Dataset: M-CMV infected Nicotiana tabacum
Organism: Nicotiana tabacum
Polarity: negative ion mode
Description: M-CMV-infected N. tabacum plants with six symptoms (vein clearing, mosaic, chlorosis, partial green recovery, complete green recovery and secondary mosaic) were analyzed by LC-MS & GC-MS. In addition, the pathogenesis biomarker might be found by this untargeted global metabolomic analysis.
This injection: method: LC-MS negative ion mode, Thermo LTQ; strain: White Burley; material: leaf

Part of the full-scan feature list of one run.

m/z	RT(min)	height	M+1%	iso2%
494.8	1.18	1.1e3	-	-
258.0	1.18	1.0e3	-	-
346.8	1.18	8.8e2	-	-
391.0	1.18	8.2e2	33	-
273.9	1.18	7.5e2	-	-
226.0	1.20	3.7e3	-	-
285.6	1.20	2.1e3	16	18
229.9	1.20	1.5e3	-	-
470.3	1.21	1.3e3	34	-
327.0	1.22	1.8e3	25	-
182.1	1.22	1.7e3	-	-
365.0	1.22	1.1e3	-	-
467.1	1.24	8.4e2	-	-
409.2	1.25	7.9e2	-	-
502.9	1.26	1.4e3	25	-
380.2	1.26	1.3e3	24	-
282.2	1.26	1.2e3	-	-
342.0	1.26	8.6e2	-	-
383.3	1.26	8.4e2	27	-
503.1	1.27	1.6e3	22	-
373.2	1.28	1.8e3	31	-
327.5	1.28	1.2e3	-	-
343.5	1.28	1.1e3	-	-
300.1	1.28	1.1e3	-	-
459.1	1.29	4.8e3	23	7
396.6	1.29	8.5e2	-	-
217.0	1.29	2.1e3	-	-
309.3	1.29	8.7e2	-	-
208.0	1.30	4.6e3	-	-
467.3	1.30	1.1e3	19	19
170.0	1.31	2.6e3	-	-
264.1	1.31	7.3e2	-	-
462.4	1.32	1.4e3	32	-
344.2	1.32	9.6e2	-	-
148.0	1.33	3.1e3	-	-
353.3	1.33	1.7e3	-	-
188.0	1.33	1.6e3	-	-
202.1	1.33	7.9e2	-	-
180.1	1.34	5.0e3	-	-
611.2	1.34	9.5e2	-	-
361.2	1.34	5.8e3	21	12
285.1	1.34	3.2e3	-	-
351.1	1.34	1.1e3	-	-
367.1	1.34	7.4e2	-	-
311.2	1.35	1.5e3	23	-
322.0	1.35	1.1e3	-	-
358.1	1.35	1.1e3	-	-
291.2	1.36	2.3e3	-	-
470.2	1.36	2.0e3	-	-
296.7	1.36	1.5e3	-	-
234.2	1.37	2.0e3	-	-
525.2	1.37	1.8e3	23	-
261.2	1.37	1.6e3	-	-
297.2	1.37	1.3e3	-	-
286.1	1.37	1.1e3	-	-
404.3	1.37	9.1e2	-	-
509.2	1.37	9.0e2	-	-
405.0	1.37	8.9e2	-	-
303.0	1.37	8.7e2	-	-
289.0	1.37	3.9e3	28	-
399.1	1.37	2.9e3	26	29
415.2	1.37	1.8e3	36	-
327.0	1.37	1.8e3	-	-
743.3	1.37	1.7e3	20	22
376.4	1.37	1.4e3	-	-
659.3	1.37	1.4e3	-	-
522.6	1.37	1.3e3	41	-
236.1	1.37	1.1e3	-	-
471.3	1.37	1.1e3	-	-
350.9	1.37	1.0e3	-	-
433.3	1.37	1.0e3	32	-
374.2	1.37	7.8e2	-	-
489.2	1.37	7.5e2	-	-
267.0	1.38	3.8e3	13	-
286.8	1.38	3.5e3	-	-
423.1	1.38	1.0e3	-	-
195.0	1.39	5.0e3	-	-
294.7	1.39	4.7e3	-	-
205.0	1.39	3.2e3	-	-
366.4	1.39	1.0e3	-	-
439.3	1.39	9.7e2	-	-
320.0	1.39	8.3e2	-	-
344.0	1.40	2.4e3	-	-
194.1	1.40	1.7e3	-	-
188.1	1.40	1.6e3	-	-
106.2	1.40	1.5e3	-	-
419.1	1.40	1.5e3	45	-
370.2	1.40	1.0e3	-	-
319.3	1.40	1.0e3	-	-
350.3	1.40	7.4e2	-	-
322.5	1.40	7.3e2	-	-
309.2	1.40	1.2e3	-	-
379.1	1.41	1.2e3	-	-
204.2	1.41	1.1e3	-	-
323.1	1.42	2.9e3	29	-
359.2	1.42	1.1e3	-	-
727.3	1.42	8.5e2	-	-
355.1	1.43	4.5e3	18	-
437.1	1.43	2.9e3	-	-
192.1	1.43	2.4e3	-	-
253.2	1.43	1.4e3	-	-
439.2	1.43	8.8e2	-	-
240.2	1.43	7.8e2	-	-
273.1	1.43	7.8e2	-	-
514.5	1.43	7.7e2	-	-
336.7	1.44	1.6e3	35	-
282.5	1.44	9.5e2	-	-
210.1	1.44	2.4e3	-	-
421.2	1.45	4.5e3	17	-
284.3	1.45	1.9e3	-	-
250.3	1.45	1.7e3	-	-
140.0	1.45	1.4e3	-	-
271.2	1.45	1.4e3	30	-
497.2	1.45	1.2e3	-	-
869.3	1.45	7.6e2	-	-
346.1	1.46	4.5e3	16	-
327.1	1.46	1.0e3	-	-
343.0	1.47	1.7e3	-	-
277.2	1.47	8.2e2	-	-
325.1	1.48	1.6e3	27	-
433.1	1.48	9.7e2	-	-
206.2	1.48	3.1e3	-	-
515.3	1.49	4.1e3	-	-
354.0	1.49	1.9e3	-	-
352.2	1.49	1.4e3	-	-
500.3	1.50	1.7e3	-	-
154.0	1.50	1.7e3	-	-
541.3	1.50	7.9e2	-	-
293.0	1.51	4.2e3	-	-
335.1	1.51	4.1e3	19	-
142.0	1.51	2.8e3	-	-
278.5	1.51	1.4e3	-	-
188.1	1.51	1.1e3	-	-
226.1	1.51	9.0e2	-	-
373.1	1.51	8.4e2	-	-
245.0	1.52	2.3e3	-	-
322.9	1.52	9.8e2	-	-
360.3	1.52	8.0e2	-	-
314.2	1.52	7.7e2	-	-
296.3	1.53	8.8e2	-	-
257.1	1.53	4.5e3	-	-
367.1	1.53	4.3e3	19	-
444.2	1.53	1.0e3	42	-
890.5	1.53	1.0e3	-	-
311.0	1.53	8.6e2	-	-
267.1	1.54	2.8e3	-	-
250.3	1.54	1.9e3	-	-
501.2	1.55	2.8e3	37	16
343.2	1.55	2.6e3	-	-
251.1	1.56	1.7e3	-	-
382.2	1.57	2.1e3	-	-
359.2	1.57	1.6e3	-	-
447.0	1.57	8.3e2	-	-
741.1	1.57	7.7e2	-	-
418.5	1.57	7.4e2	-	-
302.1	1.57	7.4e2	-	-
727.3	1.57	2.4e3	39	-
419.2	1.57	2.1e3	33	-
431.0	1.57	1.7e3	-	-
371.0	1.57	1.4e3	-	-
423.2	1.57	1.1e3	-	-
295.1	1.58	1.6e3	-	-
454.1	1.59	1.1e3	41	-
971.6	1.59	9.6e2	-	-
355.0	1.60	5.8e3	18	-
598.9	1.60	4.3e3	-	-
398.5	1.60	2.6e3	-	-
433.2	1.60	2.0e3	-	-
335.1	1.60	1.9e3	-	-
434.8	1.60	1.7e3	25	-
339.1	1.60	1.5e3	33	-
268.3	1.60	1.3e3	-	-
196.0	1.60	1.2e3	-	-
400.0	1.60	1.0e3	-	-
350.3	1.60	9.3e2	-	-
321.1	1.60	9.0e2	-	-
337.1	1.60	9.0e2	-	-
416.9	1.60	8.3e2	-	-
489.7	1.60	7.6e2	-	-
170.0	1.61	3.4e3	-	-
269.1	1.61	2.7e3	23	17
233.1	1.61	1.7e3	-	-
86.3	1.61	1.8e3	-	-
377.1	1.61	1.1e3	-	-
363.1	1.61	9.3e2	-	-
252.5	1.61	9.0e2	-	-
750.5	1.61	7.4e2	-	-
414.8	1.62	2.9e3	37	-
176.2	1.62	2.1e3	-	-
421.2	1.62	9.3e2	-	-
380.2	1.63	2.4e3	-	-
258.2	1.63	1.1e3	-	-
348.1	1.63	9.3e2	-	-
666.3	1.64	2.7e3	-	-
282.0	1.64	2.1e3	-	-
325.1	1.64	1.8e3	25	22
329.1	1.64	9.1e2	-	-
331.1	1.65	4.1e3	21	-
279.2	1.65	1.4e3	-	-
387.0	1.65	1.2e3	-	-
